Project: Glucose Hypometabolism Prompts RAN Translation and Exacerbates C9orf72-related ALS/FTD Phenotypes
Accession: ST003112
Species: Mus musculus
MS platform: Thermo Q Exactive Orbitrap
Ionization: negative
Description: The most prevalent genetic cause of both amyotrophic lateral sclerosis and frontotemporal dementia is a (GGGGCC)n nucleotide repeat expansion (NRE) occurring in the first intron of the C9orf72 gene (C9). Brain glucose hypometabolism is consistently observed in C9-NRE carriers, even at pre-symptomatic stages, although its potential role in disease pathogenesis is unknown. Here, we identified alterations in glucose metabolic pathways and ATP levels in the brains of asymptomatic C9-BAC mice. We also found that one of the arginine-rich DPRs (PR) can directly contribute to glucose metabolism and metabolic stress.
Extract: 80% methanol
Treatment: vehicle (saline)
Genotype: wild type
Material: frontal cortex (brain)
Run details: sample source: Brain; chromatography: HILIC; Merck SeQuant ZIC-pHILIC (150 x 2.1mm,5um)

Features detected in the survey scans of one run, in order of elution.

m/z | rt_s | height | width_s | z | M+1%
148.906 | 387 | 8.5e4 | 8 | - | -
220.065 | 387 | 2.5e4 | 12 | - | -
304.097 | 387 | 2.0e4 | 11 | - | -
226.083 | 387 | 1.9e4 | 12 | - | -
117.056 | 389 | 1.4e5 | 49 | 1 | 7
181.009 | 389 | 6.9e4 | 34 | - | -
305.023 | 390 | 3.9e4 | 32 | - | -
187.109 | 390 | 2.9e4 | 15 | - | -
263.012 | 390 | 2.9e4 | 32 | - | -
178.880 | 390 | 2.7e4 | 20 | - | -
422.927 | 390 | 2.1e4 | 25 | - | -
146.908 | 391 | 2.0e5 | 26 | - | -
352.104 | 391 | 3.1e4 | 34 | - | -
322.092 | 391 | 2.9e4 | 13 | - | -
164.064 | 391 | 2.9e4 | 11 | - | -
229.048 | 391 | 2.3e4 | 14 | - | -
193.072 | 393 | 5.0e4 | 14 | - | -
246.981 | 393 | 4.3e4 | 32 | - | -
128.074 | 393 | 1.8e4 | 202 | - | -
162.023 | 394 | 1.3e5 | 12 | - | -
204.970 | 394 | 3.0e4 | 31 | - | -
328.078 | 394 | 2.6e4 | 12 | - | -
128.030 | 394 | 2.5e4 | 18 | - | -
165.069 | 394 | 1.9e4 | 7 | - | -
223.020 | 395 | 1.0e5 | 35 | - | -
147.045 | 395 | 9.5e4 | 13 | - | -
158.046 | 395 | 7.9e4 | 17 | - | -
213.017 | 395 | 6.0e4 | 12 | - | -
338.037 | 395 | 5.6e4 | 17 | - | -
135.066 | 395 | 3.9e4 | 13 | - | -
260.059 | 395 | 3.5e4 | 16 | - | -
356.098 | 395 | 3.3e4 | 17 | - | -
195.087 | 395 | 2.4e4 | 13 | - | -
381.009 | 395 | 2.0e4 | 34 | - | -
351.132 | 396 | 5.3e4 | 10 | 1 | 24
119.030 | 396 | 2.6e4 | 25 | - | -
249.049 | 396 | 2.0e4 | 13 | - | -
204.065 | 396 | 2.0e4 | 20 | - | -
246.074 | 398 | 2.1e5 | 14 | 1 | 12
299.006 | 398 | 4.6e4 | 36 | - | -
340.924 | 398 | 4.3e4 | 32 | - | -
164.079 | 398 | 3.8e4 | 12 | - | -
338.088 | 398 | 3.8e4 | 17 | - | -
222.030 | 398 | 1.8e4 | 12 | - | -
135.020 | 399 | 2.1e4 | 94 | - | -
158.910 | 400 | 3.8e4 | 70 | - | -
119.000 | 400 | 2.3e4 | 88 | - | -
140.973 | 400 | 1.8e4 | 145 | - | -
128.031 | 402 | 3.0e4 | 26 | - | -
252.088 | 402 | 2.3e4 | 14 | - | -
130.081 | 403 | 3.3e4 | 11 | - | -
143.991 | 403 | 2.0e4 | 27 | - | -
283.028 | 403 | 1.9e4 | 37 | - | -
344.132 | 404 | 5.1e4 | 11 | - | -
222.077 | 404 | 2.9e4 | 11 | - | -
317.148 | 404 | 2.8e4 | 8 | - | -
272.098 | 404 | 2.0e4 | 76 | - | -
426.136 | 404 | 1.7e4 | 9 | - | -
116.035 | 405 | 2.3e5 | 60 | - | -
158.118 | 405 | 1.9e5 | 11 | 1 | 8
208.934 | 405 | 1.1e5 | 27 | - | -
202.108 | 405 | 9.1e4 | 13 | - | -
235.953 | 405 | 8.4e4 | 32 | - | -
130.082 | 405 | 7.3e4 | 11 | - | -
262.129 | 405 | 6.5e4 | 11 | - | -
119.031 | 405 | 3.6e4 | 20 | - | -
218.140 | 405 | 3.1e4 | 11 | - | -
141.011 | 405 | 3.1e4 | 58 | - | -
253.019 | 405 | 2.1e4 | 16 | - | -
212.090 | 407 | 1.9e5 | 11 | 1 | 9
304.052 | 407 | 5.7e4 | 10 | - | -
128.038 | 407 | 5.5e4 | 5 | - | -
210.931 | 407 | 4.2e4 | 24 | - | -
142.996 | 407 | 3.1e4 | 42 | - | -
283.164 | 407 | 3.0e4 | 8 | - | -
304.103 | 407 | 2.8e4 | 9 | - | -
103.004 | 407 | 1.8e4 | 57 | - | -
226.075 | 408 | 4.1e4 | 10 | - | -
141.023 | 408 | 3.0e4 | 46 | - | -
322.114 | 408 | 2.8e4 | 10 | - | -
325.107 | 409 | 2.8e4 | 18 | - | -
330.997 | 409 | 1.8e4 | 14 | - | -
163.015 | 411 | 1.9e4 | 115 | - | -
189.034 | 413 | 1.5e5 | 11 | - | -
215.103 | 413 | 3.3e4 | 13 | - | -
112.015 | 413 | 3.3e4 | 147 | - | -
363.050 | 413 | 2.2e4 | 9 | - | -
172.830 | 413 | 1.8e4 | 46 | - | -
122.025 | 416 | 1.3e5 | 27 | - | -
381.061 | 416 | 3.3e4 | 10 | - | -
151.007 | 416 | 2.7e4 | 14 | - | -
447.054 | 416 | 2.7e4 | 24 | - | -
513.082 | 416 | 2.3e4 | 23 | - | -
324.039 | 416 | 2.1e4 | 9 | - | -
218.012 | 416 | 1.7e4 | 9 | - | -
132.012 | 417 | 1.8e5 | 11 | - | -
431.079 | 417 | 1.3e5 | 23 | 1 | 20
176.093 | 417 | 8.4e4 | 12 | - | -
125.900 | 417 | 3.3e4 | 9 | - | -
449.024 | 417 | 3.1e4 | 17 | - | -
